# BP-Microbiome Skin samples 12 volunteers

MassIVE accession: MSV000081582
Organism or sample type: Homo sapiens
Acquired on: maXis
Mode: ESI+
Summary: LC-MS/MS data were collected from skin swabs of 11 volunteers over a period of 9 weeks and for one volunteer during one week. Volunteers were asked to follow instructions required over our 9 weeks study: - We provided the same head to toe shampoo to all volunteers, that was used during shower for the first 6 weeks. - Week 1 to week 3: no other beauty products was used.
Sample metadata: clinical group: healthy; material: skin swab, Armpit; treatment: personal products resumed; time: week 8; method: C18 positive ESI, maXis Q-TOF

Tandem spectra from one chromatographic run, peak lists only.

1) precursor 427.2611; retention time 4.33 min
(99.0467;37)
(115.1008;40)
(173.1342;34)
(181.0809;26)
(189.1267;29)
(193.1171;34)
(213.1101;12)
(223.1060;25)
(293.1851;20)
(303.1739;28)
(368.1028;20)
(377.2399;29)
(383.0498;38)
(391.1970;32)
(393.2482;18)
(399.1399;22)
(407.1065;29)
(409.2535;26)
(425.2200;22)
(425.2508;100)
(425.3232;17)
(427.2600;55)

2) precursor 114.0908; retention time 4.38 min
(113.0562;8)
(114.0924;100)
(114.1096;20)

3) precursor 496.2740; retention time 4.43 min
(109.0634;63)
(129.0897;50)
(130.1239;50)
(155.0671;58)
(157.0997;63)
(173.0796;100)
(182.1312;63)
(201.1327;42)
(217.1062;92)
(261.1329;44)
(263.1477;90)
(265.1768;57)
(285.1367;43)
(297.1573;49)
(341.0955;48)
(347.9400;54)
(374.1769;42)
(381.9421;43)
(417.2448;49)
(433.2088;52)
(434.2251;52)
(489.2845;50)

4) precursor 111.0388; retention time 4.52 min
(88.0254;100)
(93.0450;78)
(93.0699;88)
(95.8579;8)

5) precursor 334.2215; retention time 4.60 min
(79.9124;27)
(101.0550;34)
(107.0712;100)
(129.0942;46)
(131.0849;46)
(136.1214;39)
(138.1724;21)
(142.1236;51)
(149.0613;45)
(149.1280;38)
(150.0617;56)
(157.0822;51)
(164.9162;29)
(187.1255;48)
(199.0266;46)
(211.2021;38)
(265.1444;38)
(279.1929;44)
(282.1469;37)
(290.2144;29)
(292.9606;41)
(294.1595;61)

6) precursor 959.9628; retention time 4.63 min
(328.1180;25)
(424.8357;25)
(441.3040;24)
(469.2448;25)
(470.9386;40)
(482.2087;27)
(489.9003;32)
(506.9732;24)
(509.2810;29)
(535.2744;32)
(555.1729;28)
(560.1866;37)
(562.7161;25)
(568.3843;25)
(675.0280;24)
(743.2717;31)
(776.9708;31)
(799.2991;26)
(870.1218;34)
(912.0736;25)
(954.4050;28)
(959.9717;100)

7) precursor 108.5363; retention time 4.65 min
(89.5069;51)
(97.5135;16)
(98.5113;100)
(100.1996;30)

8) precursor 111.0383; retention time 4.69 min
(77.0821;7)
(89.9928;100)

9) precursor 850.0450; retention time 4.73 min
(207.0682;50)
(225.0733;44)
(243.1495;50)
(329.0874;43)
(365.1303;40)
(421.7480;42)
(423.0922;42)
(429.1037;47)
(537.2817;43)
(561.9808;58)
(593.3544;39)
(623.2404;52)
(666.7076;51)
(723.2155;46)
(757.5940;42)
(763.0975;41)
(783.8016;47)
(799.0240;40)
(808.0008;100)
(809.0293;42)
(818.4938;43)
(846.4947;40)

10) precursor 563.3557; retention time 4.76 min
(125.0940;44)
(155.1251;40)
(219.0569;36)
(235.0989;35)
(254.8905;37)
(263.2285;36)
(265.0959;51)
(281.1096;57)
(337.1967;55)
(355.1260;35)
(365.2596;37)
(385.2204;65)
(392.1259;39)
(415.2454;51)
(427.2691;36)
(447.2794;47)
(449.2786;40)
(520.2908;40)
(546.3418;48)
(547.3412;49)
(561.3072;36)
(563.3625;100)

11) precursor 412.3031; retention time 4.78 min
(99.0866;17)
(100.0862;22)
(119.1042;13)
(123.0810;14)
(125.0717;17)
(136.1238;18)
(143.1041;16)
(155.1078;18)
(157.1296;17)
(167.1447;12)
(181.1640;14)
(187.0739;12)
(191.1416;14)
(215.1815;17)
(216.1216;12)
(226.0077;14)
(237.1087;18)
(269.2159;15)
(293.2091;16)
(308.0847;14)
(392.9135;14)
(412.3054;100)

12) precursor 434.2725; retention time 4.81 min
(97.1017;52)
(116.0027;57)
(147.1199;78)
(157.0947;83)
(205.1133;85)
(205.1332;55)
(217.0518;52)
(245.1342;88)
(249.1876;78)
(260.1540;69)
(288.9154;57)
(299.1962;100)
(302.1642;78)
(320.1654;62)
(340.9926;89)
(343.7587;51)
(354.1076;58)
(369.2060;51)
(398.2470;71)
(416.1246;83)
(416.3152;72)
(418.2512;68)

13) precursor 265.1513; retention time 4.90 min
(99.0408;36)
(100.9312;61)
(109.1000;99)
(111.0780;60)
(131.9991;53)
(158.0704;51)
(161.1335;40)
(163.0857;13)
(172.1375;50)
(183.1036;39)
(188.1138;43)
(201.1498;79)
(202.1488;32)
(206.0339;58)
(230.8870;42)
(231.2255;39)
(245.8318;57)
(247.0989;43)
(250.1173;28)
(254.1387;100)
(263.1541;60)
(265.1475;43)

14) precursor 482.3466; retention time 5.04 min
(145.0489;29)
(145.0992;27)
(146.0514;36)
(147.1181;38)
(169.1244;30)
(173.1187;31)
(173.1448;29)
(179.1389;23)
(217.1574;21)
(276.8926;32)
(303.2331;23)
(315.1981;29)
(337.0215;22)
(346.2032;29)
(366.9141;21)
(407.1791;21)
(417.1474;25)
(441.0704;27)
(441.2876;28)
(462.2948;33)
(480.3032;38)
(482.3424;100)

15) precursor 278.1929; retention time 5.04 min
(81.0735;100)
(149.0189;55)
(191.0757;60)
(192.0882;94)
(201.1469;46)
(218.1076;54)
(220.9410;50)
(230.0694;94)
(233.1272;63)
(233.9177;63)
(238.0986;8)

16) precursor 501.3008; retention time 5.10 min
(99.0824;17)
(109.0675;23)
(116.0177;20)
(131.0826;28)
(140.0646;18)
(177.1621;20)
(199.1472;21)
(199.9728;18)
(227.1417;17)
(242.1647;30)
(281.0027;19)
(296.2224;19)
(305.2405;32)
(398.2628;18)
(409.2583;19)
(434.8756;17)
(443.1601;16)
(445.3515;17)
(463.2986;17)
(466.2992;16)
(484.2844;23)
(501.3001;100)

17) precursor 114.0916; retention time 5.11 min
(112.7774;2)
(114.0905;100)
(114.2111;6)

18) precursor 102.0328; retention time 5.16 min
(79.0151;57)
(88.0216;100)
(97.0273;46)

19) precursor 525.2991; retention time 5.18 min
(137.1346;39)
(145.0584;38)
(153.0941;45)
(183.1010;36)
(190.1178;46)
(205.9912;49)
(214.0836;43)
(223.1300;42)
(259.0267;46)
(274.9938;46)
(283.1463;46)
(306.1860;33)
(321.0198;43)
(323.1390;33)
(366.1871;41)
(368.1679;42)
(386.8608;42)
(411.3011;35)
(422.2829;39)
(453.3285;38)
(469.3396;38)
(525.3045;100)

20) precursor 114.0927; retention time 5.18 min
(90.0230;28)
(94.6144;11)
(114.0911;100)

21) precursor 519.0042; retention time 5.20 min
(139.0525;45)
(151.1108;50)
(153.0893;40)
(183.1226;41)
(185.0538;31)
(206.0769;41)
(227.1000;31)
(228.1287;44)
(267.0449;39)
(299.1656;36)
(320.2297;31)
(351.9789;47)
(353.1883;36)
(403.2336;40)
(433.6953;56)
(433.9478;34)
(449.1819;34)
(481.2099;36)
(485.2521;32)
(486.7597;36)
(507.4912;100)
(517.3059;50)

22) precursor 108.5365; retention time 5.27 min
(90.9506;38)
(97.0274;49)
(98.5114;100)

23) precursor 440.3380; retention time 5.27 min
(95.0888;10)
(99.0805;10)
(145.0968;9)
(147.1128;11)
(148.1248;11)
(169.1219;12)
(175.0886;10)
(179.0831;11)
(181.1561;11)
(243.2086;11)
(250.1837;9)
(251.2382;9)
(257.1075;10)
(273.1609;10)
(279.2399;11)
(292.9031;10)
(326.9167;14)
(360.2695;11)
(389.1714;14)
(407.2917;13)
(438.3403;11)
(440.3380;100)

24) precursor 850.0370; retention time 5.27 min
(143.0876;44)
(164.1183;42)
(171.1002;37)
(231.1140;35)
(251.1783;31)
(259.1677;29)
(317.9465;40)
(339.7974;45)
(359.0443;35)
(416.0684;32)
(432.1650;31)
(565.3227;32)
(580.2184;31)
(581.2197;29)
(582.5096;31)
(592.9821;51)
(743.4016;31)
(802.9967;32)
(808.0056;100)
(810.0110;34)
(814.1438;33)
(850.0455;67)

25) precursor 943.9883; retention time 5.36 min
(243.0564;26)
(265.1347;24)
(282.1303;23)
(294.9374;25)
(305.1919;21)
(306.2068;27)
(329.2496;30)
(334.2245;22)
(343.1177;22)
(393.3154;44)
(397.2599;25)
(409.1268;28)
(417.2082;22)
(460.0533;22)
(533.3444;21)
(552.9175;22)
(619.2863;29)
(649.2683;21)
(771.9476;28)
(813.7119;25)
(901.5617;25)
(943.9917;100)

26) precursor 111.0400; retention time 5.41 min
(74.9762;84)
(88.0049;47)
(91.0311;86)
(94.0121;68)
(97.0286;100)
(100.0405;76)
(106.0330;61)

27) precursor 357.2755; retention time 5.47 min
(113.1324;24)
(121.0976;27)
(127.1456;30)
(129.0636;44)
(130.0468;22)
(147.0875;32)
(163.0814;29)
(163.1442;22)
(165.1282;32)
(172.9434;22)
(173.0977;23)
(185.1943;29)
(201.1548;24)
(209.1933;32)
(228.2276;24)
(288.9249;33)
(295.1936;31)
(308.2732;32)
(323.1640;28)
(323.1890;22)
(323.2286;23)
(357.2796;100)

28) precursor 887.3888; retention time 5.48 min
(209.0841;20)
(223.1656;21)
(233.1127;16)
(267.1552;17)
(420.1857;19)
(433.2066;17)
(507.3001;18)
(524.2249;19)
(535.3389;18)
(546.8018;20)
(556.3352;18)
(583.2434;16)
(614.7927;19)
(616.1342;17)
(652.6666;19)
(671.2682;18)
(750.9932;16)
(841.0551;17)
(852.4681;17)
(866.3848;18)
(883.4603;17)
(887.3785;100)

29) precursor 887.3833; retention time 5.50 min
(156.0773;32)
(223.1003;34)
(297.0374;23)
(348.0920;25)
(372.1761;27)
(379.1654;25)
(393.2169;31)
(404.2399;25)
(494.0008;24)
(537.2816;27)
(595.8215;32)
(658.0916;29)
(658.3466;23)
(739.2558;27)
(763.9102;23)
(773.2958;29)
(816.2260;30)
(818.7040;28)
(842.3007;30)
(842.7623;23)
(867.4325;25)
(887.3843;100)

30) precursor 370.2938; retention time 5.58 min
(144.1000;92)
(149.0942;74)
(209.1877;79)
(267.0611;71)
(276.8894;52)
(301.0907;9)
(311.2157;97)
(313.2320;48)
(351.3526;100)
(354.2389;44)
(370.2897;100)

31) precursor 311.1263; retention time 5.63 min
(133.1047;23)
(145.0992;22)
(149.0626;28)
(149.0869;39)
(181.0784;9)
(192.0662;26)
(197.0628;26)
(237.1149;31)
(267.0513;21)
(291.1942;7)
(293.2195;16)
(309.1255;24)
(311.1261;100)

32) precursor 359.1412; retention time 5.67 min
(105.0303;31)
(105.0690;27)
(155.1152;24)
(163.0749;100)
(171.0793;3)
(183.1414;26)
(189.1078;26)
(195.1420;16)
(215.1437;24)
(217.0842;27)
(232.0698;23)
(241.2160;27)
(264.8889;27)
(299.0795;24)
(306.1200;19)
(331.2114;25)
(341.1390;20)
(342.1354;27)
(342.2347;17)
(359.1380;21)

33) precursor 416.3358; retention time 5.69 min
(121.0954;21)
(141.0687;31)
(142.9425;25)
(145.0503;79)
(175.0148;53)
(179.0005;36)
(204.1266;23)
(219.2128;28)
(227.2227;19)
(232.9731;29)
(251.1371;17)
(267.0512;23)
(282.1737;21)
(300.9112;22)
(305.2580;29)
(331.2112;23)
(355.1259;18)
(359.1153;29)
(359.2474;21)
(372.8937;24)
(379.2894;24)
(416.3382;100)

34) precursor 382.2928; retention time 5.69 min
(95.0868;58)
(115.0796;44)
(135.0774;45)
(167.1730;59)
(181.0918;52)
(212.0263;45)
(227.1358;47)
(230.0030;44)
(239.1579;100)
(240.2043;56)
(246.0065;83)
(250.9387;45)
(255.8912;46)
(265.2383;65)
(323.2448;75)
(325.2328;59)
(359.2587;45)
(362.1886;55)
(363.3110;72)
(364.3103;66)
(367.2911;60)
(382.2927;99)

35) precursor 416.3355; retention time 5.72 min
(116.0734;47)
(133.0771;36)
(158.0155;29)
(162.1402;45)
(227.1238;33)
(228.1675;55)
(241.0924;42)
(269.0202;31)
(300.9042;29)
(327.2183;36)
(341.1322;28)
(350.8867;26)
(351.2182;43)
(369.2633;32)
(374.8924;29)
(379.2815;23)
(382.1519;36)
(383.2485;41)
(399.0885;30)
(399.2354;48)
(401.2677;50)
(416.3312;100)

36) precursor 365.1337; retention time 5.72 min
(89.0579;31)
(109.1008;24)
(191.1058;22)
(192.9487;18)
(227.0549;27)
(235.1232;19)
(238.2181;36)
(249.1500;24)
(278.1760;27)
(279.2992;4)
(305.9912;20)
(318.0100;32)
(329.2700;33)
(347.2209;31)
(360.1861;4)
(362.9417;36)
(365.1310;100)

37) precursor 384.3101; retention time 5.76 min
(85.0287;69)
(111.1138;74)
(113.0711;82)
(140.0670;61)
(160.0789;65)
(193.1422;58)
(194.8839;79)
(209.1446;45)
(233.1765;58)
(285.1671;55)
(315.1876;64)
(325.2473;48)
(326.2376;31)
(336.8684;48)
(341.0516;65)
(343.1585;44)
(348.2072;52)
(359.2476;46)
(369.2770;100)
(370.3034;33)
(375.0775;30)
(384.3152;57)

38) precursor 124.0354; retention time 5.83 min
(89.0261;54)
(91.0271;96)
(100.0331;100)
(102.0287;47)
(109.0377;51)

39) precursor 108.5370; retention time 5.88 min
(86.8858;64)
(96.0098;100)
(96.0254;100)
(107.0198;74)

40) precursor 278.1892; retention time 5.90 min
(149.8986;6)
(155.0879;44)
(217.1104;20)
(221.1182;100)
(233.1794;53)
(236.9189;13)
(250.9481;38)
(260.0899;16)
(264.0773;60)

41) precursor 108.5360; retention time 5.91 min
(97.5116;50)
(98.5127;100)

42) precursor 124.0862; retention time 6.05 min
(89.9381;45)
(96.0683;38)
(105.9409;39)
(109.0364;54)
(124.0852;100)

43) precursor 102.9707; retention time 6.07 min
(86.0743;21)
(88.0228;100)

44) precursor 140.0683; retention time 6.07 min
(84.0848;5)
(84.9621;36)
(102.9686;41)
(103.9796;38)
(120.9795;100)
(140.0699;64)

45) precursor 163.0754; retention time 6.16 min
(99.0548;38)
(105.0346;73)
(106.0371;30)
(107.0569;12)
(133.9731;29)
(135.9731;34)
(143.9926;28)
(152.8877;4)
(156.0178;49)
(158.0606;28)
(163.0776;100)

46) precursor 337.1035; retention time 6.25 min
(167.0368;35)
(171.0636;32)
(173.1290;28)
(192.7748;26)
(218.9185;25)
(243.2114;18)
(250.8568;23)
(280.8962;20)
(298.1382;39)
(321.2834;35)
(327.1680;28)
(335.2101;24)
(337.1049;100)

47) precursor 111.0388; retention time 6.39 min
(79.0140;71)
(81.9367;21)
(87.0026;100)
(87.0174;34)
(88.0239;71)
(97.0097;94)
(97.0293;98)
(99.0132;81)
(107.0157;23)

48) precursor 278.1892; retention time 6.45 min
(80.9447;17)
(91.0539;34)
(149.0243;100)
(150.0228;26)
(151.0961;10)
(163.0656;33)
(164.9367;25)
(167.0305;30)
(202.9695;3)
(205.0793;18)
(218.1311;30)
(220.9381;24)
(233.1322;22)
(234.1367;35)
(278.1880;57)

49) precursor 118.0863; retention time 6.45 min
(117.9593;14)
(118.0864;100)

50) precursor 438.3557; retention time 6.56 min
(133.0840;25)
(159.0742;21)
(196.9371;34)
(201.1242;19)
(220.7754;18)
(227.2016;18)
(234.1152;35)
(249.2315;27)
(277.2166;28)
(293.2430;22)
(297.1777;19)
(301.1456;30)
(337.9927;19)
(347.2172;30)
(371.1527;28)
(371.2370;28)
(379.2835;19)
(385.2123;23)
(388.7867;30)
(389.2180;36)
(423.3127;30)
(438.3574;100)

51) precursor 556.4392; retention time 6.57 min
(115.1133;61)
(117.0930;53)
(118.0867;58)
(123.1164;68)
(155.9060;46)
(167.0625;64)
(168.1099;67)
(173.1589;71)
(175.1326;55)
(189.0941;45)
(203.1253;61)
(262.9221;46)
(292.9539;55)
(337.2003;62)
(349.2354;60)
(358.8633;45)
(395.1707;54)
(434.9463;64)
(477.1671;67)
(538.2682;65)
(539.4187;100)
(548.8864;45)

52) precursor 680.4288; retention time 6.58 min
(94.0757;53)
(109.1008;63)
(133.0909;43)
(184.0761;59)
(191.0619;51)
(241.1543;39)
(245.1063;50)
(263.1252;43)
(296.1884;52)
(323.1891;49)
(337.0961;56)
(372.2606;51)
(411.0995;41)
(463.2655;56)
(486.1895;47)
(578.3282;40)
(600.4616;66)
(601.4639;100)
(605.7178;43)
(646.6473;41)
(678.4744;40)
(680.4290;39)

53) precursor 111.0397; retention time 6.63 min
(79.0192;57)
(88.0245;96)
(99.0132;100)
(100.0325;70)
(105.0119;70)

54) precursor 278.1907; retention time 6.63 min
(80.9500;19)
(96.8570;4)
(125.1006;40)
(140.0693;36)
(149.0200;100)
(155.0880;20)
(167.0394;25)
(179.0191;18)
(211.9395;36)
(218.1134;22)
(232.1455;22)
(237.1118;35)
(247.1178;50)
(265.1606;13)
(276.2214;32)
(278.1945;30)

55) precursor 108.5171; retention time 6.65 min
(90.9496;34)
(98.0128;47)
(98.5125;100)
(104.7941;28)

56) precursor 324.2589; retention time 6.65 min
(82.9620;10)
(99.0784;85)
(135.1170;80)
(171.1443;100)
(175.1490;58)
(175.9576;83)
(179.1814;86)
(212.9014;44)
(217.1361;83)
(220.9351;97)
(247.2366;75)
(258.9115;54)
(266.2656;56)
(276.9422;58)
(283.2664;59)
(299.1173;66)
(307.2200;81)
(307.9766;37)
(314.0732;69)
(322.2462;71)
(322.2712;86)

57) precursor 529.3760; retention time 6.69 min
(89.0599;68)
(90.9742;50)
(97.1018;53)
(124.0800;63)
(130.8757;53)
(137.0881;58)
(146.9995;48)
(191.1936;51)
(203.1792;47)
(211.1012;59)
(222.1246;58)
(269.1932;49)
(277.2169;66)
(316.2437;57)
(320.1835;53)
(371.1646;52)
(379.7814;68)
(383.1826;50)
(436.7559;47)
(468.2594;50)
(482.9295;60)
(520.8595;100)

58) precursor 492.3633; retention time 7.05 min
(80.0529;57)
(102.0708;54)
(133.0858;100)
(133.1116;58)
(134.0214;43)
(144.0744;50)
(146.0946;47)
(151.1132;56)
(199.1248;63)
(213.1655;47)
(221.1390;48)
(223.1568;48)
(230.1508;45)
(276.1554;73)
(351.2146;53)
(359.3040;55)
(392.7520;47)
(395.2182;45)
(448.8069;49)
(483.8477;56)
(490.3626;44)
(492.3691;50)

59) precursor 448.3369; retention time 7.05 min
(89.0599;38)
(99.1161;36)
(124.0800;44)
(133.0851;61)
(141.1608;42)
(183.2167;38)
(199.0940;35)
(259.1803;45)
(298.3305;35)
(320.7564;44)
(330.2569;41)
(340.2075;55)
(340.2664;44)
(340.7098;58)
(349.2078;55)
(351.2079;43)
(369.3022;100)
(439.7521;39)
(439.8289;39)
(440.3324;54)
(441.3335;48)
(442.2952;56)

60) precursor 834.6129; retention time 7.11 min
(117.0908;20)
(133.0932;26)
(139.0736;15)
(176.0368;19)
(177.1103;33)
(215.0679;15)
(221.1516;20)
(243.1805;21)
(264.1582;15)
(276.2116;16)
(285.2141;17)
(349.1723;18)
(351.2593;17)
(435.2946;21)
(440.1065;18)
(465.2015;15)
(500.9889;15)
(543.3999;15)
(571.3268;15)
(611.3573;17)
(650.0286;24)
(834.6140;100)

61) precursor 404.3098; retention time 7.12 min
(89.0617;54)
(125.0986;56)
(149.1354;44)
(171.1336;51)
(199.1361;52)
(217.1415;100)
(232.1334;37)
(287.1545;41)
(288.1221;40)
(301.1389;31)
(342.2310;33)
(347.9253;44)
(359.1307;51)
(359.2475;28)
(360.2429;26)
(365.1304;51)
(387.2950;53)
(388.2854;36)
(395.7993;50)
(396.2820;64)
(396.3255;59)
(402.2721;14)

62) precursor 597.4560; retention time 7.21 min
(89.0598;52)
(117.0960;59)
(127.0783;39)
(133.0862;59)
(177.1133;40)
(183.2085;57)
(221.1359;64)
(257.1774;45)
(267.1682;46)
(272.2577;45)
(273.1769;93)
(275.1980;42)
(315.2932;44)
(319.2732;69)
(329.1485;44)
(353.2290;58)
(457.3411;44)
(535.3202;44)
(553.4410;48)
(590.8629;47)
(595.3575;40)
(597.4499;100)

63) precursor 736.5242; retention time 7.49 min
(113.8949;36)
(115.1138;29)
(173.1587;40)
(182.8886;27)
(253.1430;25)
(262.0880;31)
(313.2847;25)
(337.0180;26)
(343.7701;40)
(360.9489;31)
(365.1419;25)
(481.7639;25)
(502.0619;29)
(510.1924;30)
(594.3671;27)
(636.5869;38)
(678.4830;26)
(679.3843;27)
(733.4930;40)
(733.5842;29)
(734.4988;30)
(736.5289;100)
